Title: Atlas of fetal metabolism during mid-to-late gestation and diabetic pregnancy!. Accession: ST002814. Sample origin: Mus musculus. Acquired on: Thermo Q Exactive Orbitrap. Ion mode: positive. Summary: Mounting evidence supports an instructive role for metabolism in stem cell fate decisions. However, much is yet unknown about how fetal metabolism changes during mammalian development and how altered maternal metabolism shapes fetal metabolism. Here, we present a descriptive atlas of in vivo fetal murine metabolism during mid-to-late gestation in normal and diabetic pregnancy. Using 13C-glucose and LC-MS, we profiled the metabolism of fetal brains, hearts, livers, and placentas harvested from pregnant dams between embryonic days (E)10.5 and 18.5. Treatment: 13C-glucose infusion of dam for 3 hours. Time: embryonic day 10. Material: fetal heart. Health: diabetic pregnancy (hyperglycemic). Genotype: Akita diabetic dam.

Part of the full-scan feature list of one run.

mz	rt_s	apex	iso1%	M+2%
413.857	1094	1.3e5	-	-
393.862	1094	1.3e5	-	-
78.426	1094	1.3e5	-	-
529.356	1094	1.2e5	-	-
401.897	1094	1.2e5	-	-
75.200	1094	1.2e5	-	-
84.313	1094	1.2e5	-	-
466.836	1094	1.2e5	-	-
477.846	1094	1.2e5	-	-
169.979	1094	1.1e5	-	-
949.266	1094	1.1e5	-	-
76.202	1094	1.1e5	-	-
582.338	1094	9.9e4	-	-
380.984	1094	9.7e4	-	-
129.070	1094	8.7e4	-	-
541.818	1094	8.4e4	-	-
93.644	1094	8.3e4	-	-
715.842	1094	7.7e4	-	-
100.752	1094	7.6e4	-	-
824.763	1094	7.5e4	-	-
234.965	1094	7.4e4	-	-
499.817	1094	7.3e4	-	-
296.784	1094	7.2e4	-	-
485.879	1094	7.1e4	-	-
74.229	1094	6.9e4	-	-
129.052	1094	6.8e4	-	-
128.836	1094	6.4e4	-	-
234.941	1094	6.4e4	-	-
605.777	1094	5.9e4	-	-
70.754	1094	4.9e4	-	-
87.757	1094	4.3e4	-	-
317.915	1097	4.0e5	-	-
833.781	1097	4.0e5	-	-
644.338	1097	3.9e5	53	-
128.961	1097	3.5e5	-	-
748.329	1097	3.5e5	62	-
549.365	1097	3.5e5	-	-
728.319	1097	3.3e5	72	-
602.347	1097	3.2e5	66	-
791.791	1097	3.1e5	-	-
718.800	1097	3.0e5	-	-
875.773	1097	2.9e5	-	-
969.276	1097	2.6e5	137	-
917.763	1097	2.5e5	-	-
634.819	1097	2.3e5	-	-
832.310	1097	2.2e5	68	-
938.274	1097	2.1e5	65	-
435.854	1097	2.0e5	-	-
739.311	1097	1.9e5	-	-
613.338	1097	1.9e5	78	-
190.953	1097	1.9e5	-	-
550.836	1097	1.8e5	-	-
519.836	1097	1.7e5	-	-
687.801	1097	1.7e5	-	-
655.328	1097	1.7e5	-	-
959.755	1097	1.6e5	-	-
826.735	1097	1.6e5	-	-
423.879	1097	1.5e5	-	-
771.781	1097	1.4e5	-	-
568.872	1097	1.3e5	-	-
547.879	1097	1.3e5	-	-
958.284	1097	1.2e5	-	-
907.274	1097	1.2e5	-	-
71.537	1097	1.0e5	-	-
918.266	1097	1.0e5	-	-
82.027	1097	1.0e5	-	-
666.320	1097	9.8e4	-	-
83.091	1097	9.3e4	-	-
495.881	1097	9.1e4	-	-
693.860	1097	9.1e4	-	-
80.868	1097	8.3e4	-	-
813.772	1097	8.3e4	-	-
77.643	1097	8.2e4	-	-
85.534	1097	7.5e4	-	-
507.374	1097	7.3e4	-	-
90.199	1097	6.3e4	-	-
166.974	1097	6.1e4	-	-
95.867	1097	6.0e4	-	-
770.311	1100	4.1e5	72	-
475.872	1100	3.3e5	-	-
169.003	1100	3.3e5	-	-
455.863	1100	3.2e5	-	-
444.872	1100	2.8e5	-	-
927.284	1100	2.7e5	75	-
186.956	1100	2.3e5	-	-
874.302	1100	1.9e5	-	-
999.773	1100	1.9e5	-	-
98.310	1100	1.8e5	-	-
950.736	1100	1.7e5	-	-
168.955	1100	1.6e5	-	-
104.008	1100	1.6e5	-	-
742.754	1100	1.6e5	-	-
781.302	1100	1.6e5	-	-
235.014	1100	1.5e5	-	-
234.907	1100	1.5e5	-	-
168.915	1100	1.5e5	-	-
729.790	1100	1.4e5	-	-
764.734	1100	1.4e5	-	-
105.988	1100	1.3e5	-	-
866.756	1100	1.3e5	-	-
296.970	1100	1.2e5	-	-
656.801	1100	1.2e5	-	-
340.859	1100	1.2e5	-	-
168.928	1100	1.2e5	-	-
518.365	1100	1.1e5	-	-
667.790	1100	1.0e5	-	-
297.055	1100	9.6e4	-	-
609.879	1100	9.5e4	-	-
318.958	1100	8.9e4	-	-
624.328	1100	8.3e4	-	-
234.898	1100	8.0e4	-	-
380.977	1100	7.0e4	-	-
446.812	1100	6.8e4	-	-
319.049	1100	6.7e4	-	-
234.890	1100	6.1e4	-	-
106.973	1100	6.0e4	-	-
72.081	1100	4.8e4	-	-
296.847	1100	4.8e4	-	-
128.964	1103	3.3e5	-	-
812.302	1103	3.2e5	59	-
128.945	1103	2.9e5	-	-
379.915	1103	2.2e5	-	-
420.865	1103	1.9e5	-	-
591.857	1103	1.8e5	-	-
413.872	1103	1.7e5	-	-
234.954	1103	1.6e5	-	-
168.960	1103	1.6e5	-	-
234.822	1103	1.5e5	-	-
168.933	1103	1.4e5	-	-
740.813	1103	1.2e5	-	-
296.780	1103	1.2e5	-	-
561.827	1103	1.1e5	-	-
273.951	1103	1.0e5	-	-
295.933	1103	1.0e5	-	-
274.885	1103	9.1e4	-	-
318.749	1103	8.5e4	-	-
168.887	1106	3.6e5	-	-
128.973	1106	2.8e5	-	-
916.793	1106	9.4e4	-	-
145.980	1106	9.2e4	-	-
168.889	1109	2.4e5	-	-
755.814	1109	1.1e5	-	-
788.787	1109	9.2e4	-	-
839.797	1109	6.9e4	-	-
682.823	1112	2.6e5	-	-
640.832	1112	2.5e5	-	-
629.841	1112	2.5e5	-	-
598.841	1112	2.3e5	-	-
724.814	1112	2.1e5	-	-
766.805	1112	2.0e5	-	-
671.831	1112	2.0e5	-	-
693.814	1112	1.9e5	-	-
735.805	1112	1.8e5	-	-
713.823	1112	1.7e5	-	-
808.797	1112	1.6e5	-	-
609.832	1112	1.5e5	-	-
587.850	1112	1.4e5	-	-
850.788	1112	1.3e5	-	-
128.975	1112	1.3e5	-	-
777.796	1112	1.3e5	-	-
819.788	1112	1.2e5	-	-
797.805	1112	1.1e5	-	-
892.779	1112	1.1e5	-	-
168.916	1112	1.1e5	-	-
934.770	1112	9.7e4	-	-
662.813	1112	9.6e4	-	-
704.804	1112	7.7e4	-	-
578.831	1112	7.6e4	-	-
746.795	1112	6.4e4	-	-
641.334	1112	5.9e4	-	-
816.783	1115	3.3e5	-	-
168.971	1115	2.5e5	-	-
651.823	1115	1.9e5	-	-
754.783	1115	1.8e5	-	-
556.851	1115	1.4e5	-	-
690.810	1115	1.4e5	-	-
984.748	1115	1.2e5	-	-
714.765	1115	1.1e5	-	-
922.748	1115	1.0e5	-	-
545.859	1115	9.9e4	-	-
962.765	1115	7.5e4	-	-
652.765	1115	7.4e4	-	-
484.894	1115	5.1e4	-	-
736.746	1115	5.1e4	-	-
575.827	1115	4.7e4	-	-
710.819	1118	4.1e5	-	-
462.818	1118	4.0e5	-	-
586.819	1118	3.7e5	-	-
670.801	1118	3.5e5	-	-
524.819	1118	2.4e5	-	-
900.765	1118	2.3e5	-	-
794.801	1118	2.3e5	-	-
692.783	1118	1.8e5	-	-
608.800	1118	1.7e5	-	-
568.783	1118	1.3e5	-	-
630.783	1118	1.3e5	-	-
502.811	1118	1.2e5	-	-
144.919	1118	1.1e5	-	-
838.766	1118	1.0e5	-	-
546.801	1118	1.0e5	-	-
606.828	1118	9.5e4	-	-
701.800	1118	9.2e4	-	-
659.810	1118	7.6e4	-	-
374.866	1118	7.4e4	-	-
364.925	1118	6.7e4	-	-
712.818	1118	6.7e4	-	-
595.837	1118	6.1e4	-	-
184.946	1118	5.9e4	-	-
740.787	1118	5.8e4	-	-
140.971	1118	4.6e4	-	-
588.819	1118	4.5e4	-	-
763.801	1118	4.4e4	-	-
235.080	1118	4.1e4	-	-
146.165	1121	2.0e5	-	-
258.936	1121	1.9e5	-	-
144.945	1121	1.6e5	-	-
144.933	1121	1.5e5	-	-
324.907	1121	1.3e5	-	-
144.973	1121	1.1e5	-	-
302.925	1121	9.3e4	-	-
708.756	1121	8.8e4	-	-
280.943	1121	7.4e4	-	-
637.828	1121	6.9e4	-	-
184.911	1121	6.4e4	-	-
218.943	1121	6.4e4	-	-
386.907	1121	6.2e4	-	-
227.925	1121	5.9e4	-	-
184.927	1121	5.8e4	-	-
730.739	1121	5.0e4	-	-
184.986	1121	5.0e4	-	-
398.845	1121	4.7e4	-	-
364.900	1121	4.4e4	-	-
750.773	1121	4.0e4	75	-
119.090	1121	3.5e4	-	-
152.972	1124	4.0e5	-	-
642.811	1124	2.4e5	-	-
144.907	1124	1.9e5	-	-
144.880	1124	1.6e5	-	-
602.793	1124	1.4e5	-	-
686.775	1124	1.4e5	-	-
832.757	1124	1.2e5	-	-
916.740	1124	9.5e4	-	-
810.775	1124	8.7e4	-	-
582.809	1124	6.2e4	-	-
144.903	1124	5.7e4	-	-
584.756	1124	5.6e4	-	-
854.740	1124	5.4e4	-	-
498.827	1124	5.3e4	-	-
111.979	1124	5.2e4	-	-
583.815	1124	5.2e4	-	-
646.756	1124	5.2e4	-	-
518.785	1124	4.8e4	-	-
236.954	1124	4.6e4	-	-
562.774	1124	4.4e4	-	-
142.948	1124	3.4e4	-	-
144.912	1124	2.8e4	-	-
580.811	1128	3.8e5	-	-
496.829	1128	3.1e5	-	-
474.847	1128	3.0e5	-	-
434.829	1128	2.8e5	-	-
390.865	1128	2.8e5	-	-
664.793	1128	2.7e5	13	14
224.912	1128	2.6e5	-	-
412.821	1128	2.3e5	-	-
192.964	1128	2.1e5	-	-
518.811	1128	2.1e5	-	-
726.793	1128	1.8e5	-	-
456.811	1128	1.8e5	-	-
748.775	1128	1.7e5	-	-
284.875	1128	1.6e5	-	-
478.793	1128	1.6e5	-	-
596.785	1128	1.5e5	-	-
540.793	1128	9.8e4	-	-
450.803	1128	7.9e4	-	-
428.795	1128	7.9e4	-	-
702.749	1128	7.8e4	-	-
658.785	1128	7.7e4	-	-
770.757	1128	7.5e4	-	-
742.766	1128	7.3e4	-	-
848.731	1128	6.7e4	-	-
932.713	1128	5.8e4	-	-
270.899	1128	5.4e4	-	-
618.767	1128	5.0e4	-	-
786.730	1128	4.5e4	-	-
612.759	1128	4.5e4	-	-
706.783	1128	4.3e4	-	-
572.824	1128	3.9e4	-	-
250.932	1128	3.8e4	-	-
826.748	1128	3.8e4	-	-
476.846	1128	3.8e4	-	-
724.730	1128	3.8e4	-	-
436.827	1128	3.4e4	-	-
604.791	1128	3.2e4	-	-
660.783	1128	3.0e4	-	-
728.793	1128	2.9e4	-	-
591.802	1128	2.2e4	-	-
306.883	1131	3.6e5	-	-
344.839	1131	2.2e5	-	-
322.831	1131	2.1e5	-	-
574.803	1131	2.0e5	-	-
80.954	1131	2.0e5	-	-
366.821	1131	1.8e5	-	-
428.821	1131	1.8e5	-	-
144.947	1131	1.7e5	-	-
260.857	1131	1.6e5	-	-
144.920	1131	1.3e5	-	-
308.855	1131	1.2e5	-	-
79.990	1131	1.1e5	-	-
680.767	1131	1.0e5	-	-
388.802	1131	1.0e5	-	-
512.803	1131	9.2e4	-	-
764.750	1131	8.4e4	-	-
490.821	1131	7.9e4	-	-
246.881	1131	7.7e4	-	-
534.785	1131	6.9e4	-	-
374.826	1131	6.7e4	-	-
494.766	1131	6.5e4	-	-
184.892	1131	6.4e4	-	-
472.785	1131	5.6e4	-	-
184.949	1131	5.3e4	-	-
392.863	1131	4.9e4	-	-
346.836	1131	4.7e4	-	-
576.802	1131	4.6e4	-	-
240.885	1131	4.5e4	-	-
430.819	1131	4.5e4	-	-
160.925	1131	4.1e4	-	-
556.767	1131	4.0e4	-	-
644.810	1131	3.9e4	-	-
184.851	1131	3.7e4	-	-
151.971	1131	3.4e4	-	-
140.917	1131	3.4e4	-	-
780.721	1131	3.0e4	-	-
640.748	1131	2.9e4	-	-
520.809	1131	2.9e4	-	-
382.794	1131	2.8e4	-	-
682.765	1131	2.4e4	-	-
662.730	1131	2.4e4	-	-
390.800	1131	2.2e4	-	-
500.867	1131	1.9e4	-	-
282.839	1134	4.0e5	-	-
216.867	1134	2.6e5	-	-
144.909	1134	1.9e5	-	-
138.919	1134	1.6e5	-	-
96.928	1134	9.8e4	-	-
284.837	1134	9.7e4	-	-
406.839	1134	6.9e4	-	-
324.829	1134	5.7e4	-	-
144.951	1134	5.4e4	-	-
308.881	1134	5.3e4	-	-
590.777	1134	4.9e4	-	-
298.812	1134	4.4e4	-	-
368.818	1134	4.0e4	-	-
164.897	1134	3.8e4	-	-
444.795	1134	3.5e4	-	-
222.901	1134	2.9e4	-	-
170.944	1134	2.4e4	-	-
167.945	1134	2.2e4	-	-
338.805	1134	2.1e4	-	-
324.855	1134	1.9e4	-	-
178.873	1137	1.0e5	-	-
218.865	1137	5.6e4	-	-
262.855	1137	4.1e4	-	-
160.922	1137	2.9e4	-	-
696.740	1137	2.7e4	-	-
192.159	1137	2.3e4	-	-
322.857	1141	8.1e4	-	-
124.097	1141	3.9e4	-	-
89.069	1141	3.6e4	-	-
272.032	1141	3.3e4	-	-
243.980	1141	3.2e4	-	-
107.070	1141	2.0e4	-	-
144.940	1141	1.7e4	-	-
212.061	1144	2.0e4	-	-
212.056	1154	1.0e4	-	-
638.775	1161	6.3e3	-	-
614.757	1164	5.9e3	-	-
880.678	1164	5.8e3	-	-
198.922	1168	1.9e4	-	-
212.073	1168	1.3e4	-	-
796.696	1168	8.2e3	-	-
634.740	1168	7.8e3	-	-
734.696	1168	7.1e3	-	-
232.040	1171	2.4e4	-	-
466.777	1171	1.0e4	-	-
592.775	1171	9.3e3	-	-
212.118	1171	9.0e3	-	-
550.758	1171	8.4e3	-	-
674.758	1171	7.1e3	-	-
488.759	1171	6.3e3	-	-
444.770	1171	6.0e3	-	-
277.094	1175	4.0e4	13	-
212.062	1175	3.1e4	-	-
288.006	1175	2.9e4	-	-
628.733	1175	1.9e4	-	-
460.768	1175	1.3e4	-	-
712.714	1175	1.2e4	-	-
622.724	1175	1.0e4	-	-
644.706	1175	1.0e4	-	-
728.688	1175	9.5e3	-	-
362.810	1175	8.9e3	-	-
